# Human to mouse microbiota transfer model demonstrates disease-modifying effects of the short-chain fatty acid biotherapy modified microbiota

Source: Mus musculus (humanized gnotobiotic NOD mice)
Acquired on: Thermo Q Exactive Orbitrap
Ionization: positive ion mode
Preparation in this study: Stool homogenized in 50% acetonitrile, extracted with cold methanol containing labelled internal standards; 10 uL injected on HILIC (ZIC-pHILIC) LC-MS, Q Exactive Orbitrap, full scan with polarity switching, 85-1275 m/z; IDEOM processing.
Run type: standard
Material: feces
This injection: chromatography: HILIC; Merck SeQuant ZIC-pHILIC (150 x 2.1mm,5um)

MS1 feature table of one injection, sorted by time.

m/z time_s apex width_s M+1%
590.4270 203 4.1e5 22 -
347.3155 203 3.6e5 20 -
366.3733 204 6.9e5 24 -
285.2424 204 4.0e5 23 -
504.3209 204 3.9e5 6 -
134.5389 204 2.4e5 8 -
378.3580 205 6.6e5 14 -
309.3153 205 6.6e5 27 -
331.3208 205 5.2e5 32 -
458.3482 205 5.0e5 34 -
381.2979 205 4.6e5 29 -
348.3471 206 4.4e5 25 -
280.2360 206 3.8e5 15 -
403.1277 206 3.0e5 15 -
394.3531 206 6.2e5 25 -
350.3253 206 4.9e5 26 -
424.3636 206 4.2e5 31 -
131.1179 206 3.3e5 13 -
142.0864 206 2.9e5 9 -
360.3239 207 8.0e5 27 -
287.2219 207 6.9e5 26 -
536.3025 207 6.8e5 6 -
429.0890 207 6.8e5 28 -
367.2386 207 6.6e5 20 -
353.2667 207 5.9e5 33 -
305.2494 207 5.2e5 28 -
460.2945 207 4.9e5 17 -
439.2362 207 4.5e5 10 -
326.2692 207 3.6e5 10 -
352.3215 208 8.0e5 28 -
283.2636 208 5.0e5 27 -
468.2447 208 4.8e5 29 -
361.3297 208 4.8e5 23 -
393.2876 208 4.4e5 14 -
370.2958 208 4.1e5 25 -
311.2951 208 3.5e5 17 -
343.1544 208 3.5e5 7 -
336.3097 208 3.3e5 28 -
369.1224 209 7.4e5 20 -
395.2466 209 3.6e5 12 -
293.1753 209 3.4e5 8 -
105.0808 209 2.6e5 8 -
322.2744 210 7.0e5 38 -
364.3423 210 6.6e5 35 -
548.1829 210 4.6e5 10 -
414.3220 210 4.2e5 16 -
264.0905 210 4.2e5 25 -
331.2525 210 3.0e5 7 -
301.0593 210 2.3e5 4 -
316.2849 211 7.1e5 30 -
297.2782 211 4.3e5 16 -
287.2370 211 3.1e5 18 -
546.4013 212 6.0e5 28 -
307.3038 212 5.7e5 34 -
249.0595 212 5.3e5 31 -
301.2011 212 4.5e5 16 -
334.3112 212 3.1e5 22 -
267.2685 213 6.6e5 32 -
281.2481 213 6.6e5 19 -
369.2313 213 6.1e5 27 -
393.1079 213 5.2e5 24 -
317.0909 213 5.1e5 11 -
397.2014 213 3.9e5 12 -
114.0915 213 3.1e5 27 -
285.2217 213 3.1e5 17 -
208.1701 213 2.7e5 24 -
300.0624 214 5.0e5 30 -
319.2265 214 4.8e5 24 -
172.1160 214 4.8e5 48 -
271.2635 214 3.3e5 14 -
302.2327 214 3.2e5 8 -
165.0550 214 3.1e5 11 -
135.0760 214 2.7e5 17 -
350.1810 215 7.4e5 27 -
255.2322 215 6.9e5 32 -
294.2068 215 5.0e5 36 -
351.2013 215 4.9e5 19 -
437.1939 215 4.8e5 18 -
313.1438 215 3.9e5 27 -
167.1068 215 2.4e5 8 -
318.2278 216 6.9e5 24 -
253.2166 216 6.4e5 31 -
241.2165 216 5.4e5 30 -
457.2386 216 5.4e5 37 -
269.2477 216 5.3e5 29 -
293.2095 216 3.4e5 17 -
262.1441 216 3.2e5 12 -
243.1952 216 3.0e5 16 -
118.0864 216 2.6e5 11 -
441.2089 217 6.7e5 22 -
377.1498 217 5.4e5 40 -
285.1314 217 5.2e5 26 -
219.1958 217 4.5e5 22 -
227.2374 217 4.4e5 26 -
257.2671 217 3.9e5 12 -
201.1642 217 3.7e5 20 -
323.2219 217 3.5e5 20 -
311.1834 217 3.5e5 27 -
191.1433 217 2.5e5 13 -
296.2588 217 2.4e5 8 -
300.1232 217 5.5e5 16 -
528.2741 217 5.4e5 23 -
460.2545 217 5.0e5 24 -
305.1716 217 4.9e5 15 -
380.3370 217 4.9e5 21 -
507.2957 217 3.9e5 15 -
485.3130 217 3.8e5 23 -
203.1072 217 3.7e5 21 -
211.2061 217 3.6e5 18 -
295.1904 217 3.5e5 5 -
133.0650 217 2.6e5 7 -
278.2693 218 7.9e5 28 -
319.1869 218 7.8e5 27 -
405.2102 218 7.3e5 33 -
332.1499 218 6.2e5 30 -
269.1752 218 5.9e5 36 -
239.2374 218 5.0e5 35 -
467.3023 218 4.7e5 25 -
343.1542 218 3.6e5 16 -
358.2589 218 3.4e5 14 -
334.2226 218 3.1e5 26 -
317.1287 218 2.7e5 7 -
308.2954 218 2.6e5 8 -
154.1309 219 7.5e5 17 -
161.0964 219 7.0e5 30 -
292.2206 219 5.8e5 25 -
329.0057 219 4.3e5 26 -
303.2326 219 3.9e5 10 -
241.1551 219 3.8e5 17 -
555.3172 219 3.8e5 26 -
85.1013 219 3.2e5 37 -
135.0811 220 8.2e5 27 -
150.0269 220 7.7e5 30 -
267.1957 220 5.2e5 34 -
266.1965 220 4.2e5 16 -
697.5397 220 3.5e5 19 -
255.1957 220 3.2e5 15 -
89.0598 220 2.8e5 9 -
294.1550 221 8.1e5 16 -
347.1391 221 6.4e5 32 -
258.1010 221 5.7e5 25 -
272.2587 221 5.4e5 23 -
360.1811 221 4.0e5 28 -
174.0846 221 3.3e5 17 -
312.2533 221 2.9e5 5 -
291.2532 222 8.1e5 28 -
261.2427 222 7.5e5 24 -
95.0856 222 7.4e5 18 -
286.2015 222 6.7e5 27 -
227.2004 222 6.6e5 22 -
225.2216 222 6.5e5 19 -
273.1698 222 5.8e5 38 -
116.0530 222 5.7e5 32 -
291.1078 222 5.6e5 20 -
205.1439 222 4.4e5 9 -
263.2372 222 4.2e5 33 -
334.0984 222 4.2e5 19 -
701.4937 222 3.8e5 20 -
337.2356 222 3.7e5 13 -
320.2432 222 3.0e5 14 -
301.2170 222 2.7e5 18 -
340.2160 222 2.0e5 6 -
259.1909 223 8.0e5 23 -
327.0083 223 5.0e5 31 -
127.1119 223 4.0e5 9 -
213.1856 223 3.9e5 16 -
409.1628 223 3.4e5 37 -
227.6774 223 3.2e5 19 -
131.1181 223 2.8e5 6 -
290.1967 224 8.2e5 25 -
208.2063 224 8.1e5 28 -
330.2277 224 7.9e5 20 -
199.1697 224 7.6e5 53 -
459.2392 224 7.0e5 28 -
266.2329 224 4.9e5 15 -
293.1922 224 4.8e5 33 -
332.2068 224 4.5e5 29 -
251.2029 224 4.1e5 6 -
335.2216 224 3.6e5 27 -
111.1169 224 3.5e5 28 -
314.1604 224 3.4e5 16 -
250.1188 224 3.4e5 6 -
190.0504 224 3.4e5 23 -
321.1668 224 2.9e5 12 -
288.1808 225 6.4e5 29 -
332.2799 225 5.8e5 39 -
269.2110 225 4.0e5 27 -
284.2223 225 3.8e5 18 -
241.1802 225 3.5e5 8 -
161.1328 225 3.2e5 5 -
125.0963 226 7.0e5 47 -
318.1913 226 5.1e5 49 -
185.1542 226 4.0e5 30 -
238.1075 226 3.8e5 14 -
515.3158 226 3.8e5 16 -
241.0744 226 3.1e5 22 -
421.1396 226 2.6e5 5 -
226.2168 227 6.4e5 23 -
309.2821 227 4.0e5 32 -
167.1434 227 3.5e5 9 -
265.1045 227 3.2e5 8 -
99.0442 227 3.1e5 29 -
225.0432 228 7.9e5 53 -
249.2329 228 3.4e5 7 -
296.2589 228 2.7e5 12 -
231.1341 228 2.7e5 12 -
213.1489 228 7.7e5 26 -
448.2333 228 4.7e5 24 -
296.1706 228 4.6e5 29 -
223.1696 228 4.3e5 21 -
270.2069 228 4.0e5 30 -
244.1547 229 4.2e5 9 -
330.1912 229 3.9e5 28 -
267.1228 229 3.1e5 22 -
249.1848 230 8.2e5 50 -
197.1542 230 7.4e5 31 -
149.1327 230 7.3e5 22 -
195.1386 230 6.9e5 34 -
211.0790 230 6.7e5 18 -
272.2221 230 6.3e5 33 -
237.1485 230 4.2e5 23 -
1065.5457 230 3.7e5 11 -
280.1920 230 2.9e5 4 -
215.1645 231 8.2e5 15 -
224.1005 231 8.1e5 28 -
209.1540 231 7.6e5 40 -
266.1603 231 6.9e5 17 -
239.1644 231 6.3e5 28 -
300.1808 231 5.9e5 36 -
217.1441 231 5.4e5 21 -
242.2118 231 5.4e5 26 -
273.1885 231 5.3e5 15 -
252.1809 231 4.9e5 16 -
193.0954 231 4.6e5 31 -
228.2322 231 4.2e5 22 -
179.1071 231 4.1e5 29 -
111.0806 231 4.0e5 53 -
320.2073 231 3.4e5 21 -
93.0700 231 3.3e5 9 -
223.0752 231 3.3e5 8 -
431.2076 231 3.2e5 5 -
97.0649 231 2.9e5 15 -
277.1424 231 2.7e5 5 -
198.1856 232 8.2e5 56 -
157.1227 232 7.8e5 20 -
225.1490 232 7.5e5 22 -
256.2272 232 7.0e5 30 -
376.1758 232 6.1e5 18 -
186.1859 232 5.3e5 25 -
191.1654 232 5.0e5 20 -
999.6008 232 4.3e5 17 -
252.1268 232 4.1e5 8 -
243.6850 232 4.0e5 23 -
258.1698 232 3.9e5 10 -
105.0701 232 3.2e5 34 -
243.1597 233 3.5e5 22 -
266.1964 233 3.2e5 6 -
241.1548 233 3.0e5 8 -
294.2432 233 2.7e5 7 -
291.2001 233 2.6e5 10 -
414.3218 233 2.4e5 7 -
240.1960 234 5.7e5 30 -
628.2476 234 4.9e5 16 -
190.1079 234 3.6e5 44 -
88.0758 234 3.0e5 6 -
300.1445 234 2.9e5 16 -
165.0913 234 2.6e5 7 -
349.1187 235 6.3e5 25 -
305.1290 235 5.6e5 66 -
251.1646 235 4.7e5 39 -
316.1929 235 4.2e5 7 -
453.3771 235 3.7e5 10 -
347.1033 235 3.5e5 7 -
701.4937 236 4.9e5 37 -
184.1699 236 4.6e5 22 -
278.1604 236 3.9e5 39 -
195.1232 236 3.9e5 30 -
241.1438 236 3.9e5 53 -
329.0922 236 3.9e5 6 -
253.1431 236 3.7e5 44 -
305.2492 236 3.6e5 11 -
1050.6819 236 3.5e5 9 -
199.0973 236 3.4e5 17 -
435.2470 236 3.1e5 6 -
119.1068 236 2.5e5 9 -
224.2161 237 6.9e5 8 -
232.1909 237 6.4e5 25 -
207.0775 237 6.4e5 14 -
207.2347 237 5.8e5 16 -
391.1307 237 5.1e5 37 -
199.1335 237 5.1e5 42 -
331.1083 237 4.6e5 16 -
309.2278 237 4.5e5 14 -
790.5573 237 3.6e5 8 -
189.1127 237 3.5e5 33 -
360.3244 237 2.5e5 11 -
302.1965 238 7.1e5 30 -
207.0859 238 5.9e5 8 -
268.1918 238 4.0e5 25 -
221.1539 238 3.8e5 28 -
127.0756 238 3.7e5 5 -
179.1436 238 3.1e5 15 -
475.3260 238 2.9e5 41 -
258.2066 239 6.2e5 18 -
101.0598 239 5.7e5 28 -
168.1234 239 4.7e5 20 -
189.1488 239 4.4e5 15 -
211.0965 239 4.3e5 13 -
192.1235 239 4.1e5 17 -
229.1811 239 4.0e5 31 -
274.1069 239 3.9e5 26 -
262.1651 239 3.7e5 44 -
712.2328 239 3.4e5 23 -
538.2566 239 3.3e5 18 -
218.1542 239 3.0e5 15 -
346.2225 239 5.7e5 22 -
175.1487 239 5.3e5 23 -
360.2382 239 5.0e5 27 -
316.2313 239 4.5e5 21 -
113.0598 239 3.9e5 40 -
252.2178 239 3.8e5 9 -
398.2199 239 3.4e5 9 -
290.2771 239 3.4e5 6 -
224.1431 240 6.5e5 10 -
279.1444 240 4.7e5 30 -
209.1177 240 4.0e5 27 -
265.1550 240 3.5e5 13 -
548.1833 240 3.4e5 8 -
566.2492 240 3.0e5 12 -
381.2980 240 2.6e5 7 -
107.0703 241 8.0e5 42 -
181.1227 241 6.0e5 44 -
288.2897 241 4.8e5 35 -
213.1121 241 4.0e5 26 -
115.0755 241 4.0e5 37 -
241.2165 241 3.0e5 9 -
242.1752 241 2.8e5 29 -
301.1074 242 6.3e5 13 -
331.2541 242 5.9e5 9 -
149.0599 242 5.7e5 23 -
203.1286 242 3.6e5 13 -
268.2119 242 3.0e5 16 -
130.0604 242 2.5e5 12 -
267.1226 242 2.2e5 5 -
341.7642 243 6.2e5 39 -
180.1597 243 6.1e5 14 -
216.1598 243 5.3e5 36 -
202.1444 243 4.4e5 48 -
183.1170 243 4.1e5 16 -
246.1336 243 3.8e5 6 -
197.1178 243 3.7e5 63 -
243.6850 243 3.5e5 11 -
170.1542 243 3.1e5 44 -
309.2463 243 3.0e5 8 -
257.1381 243 3.0e5 8 -
306.1336 243 2.3e5 12 -
244.1549 244 3.4e5 37 -
250.0518 244 3.3e5 20 -
250.1783 245 4.1e5 46 -
223.1698 245 3.2e5 19 -
227.6772 245 3.1e5 6 -
286.1651 245 2.9e5 9 -
520.3341 246 7.0e5 34 -
219.1384 246 6.5e5 44 -
267.1595 246 5.1e5 29 -
215.1278 246 3.4e5 60 -
316.1744 246 3.1e5 9 -
316.1929 246 2.6e5 7 -
221.1168 246 2.4e5 6 -
264.1810 246 2.0e5 9 -
194.0820 247 8.0e5 16 -
227.1654 247 4.6e5 45 -
224.1008 247 3.7e5 12 -
315.1120 247 3.1e5 27 -
177.0915 247 2.9e5 30 -
137.0600 247 2.7e5 13 -
269.1376 247 2.4e5 36 -
260.1857 248 3.9e5 32 -
608.3869 248 3.3e5 13 -
564.3590 248 3.3e5 22 -
332.2070 248 3.0e5 7 -
614.1812 248 2.8e5 9 -
225.1120 248 2.7e5 9 -
262.1916 248 2.7e5 7 -
129.0701 248 2.7e5 16 -
254.0668 248 2.3e5 9 -
652.4109 248 2.3e5 7 -
118.0864 248 2.2e5 9 -
232.1547 249 6.0e5 20 -
262.0714 249 3.7e5 20 -
145.0496 249 3.0e5 13 -
497.3390 249 1.9e5 7 -
129.0911 249 1.7e5 6 -
272.1132 250 7.5e5 15 -
294.1185 250 6.7e5 12 -
202.1077 250 3.4e5 14 -
249.0971 250 2.6e5 10 -
277.0918 250 2.0e5 11 -
136.0759 250 1.9e5 8 -
194.1031 251 6.5e5 13 -
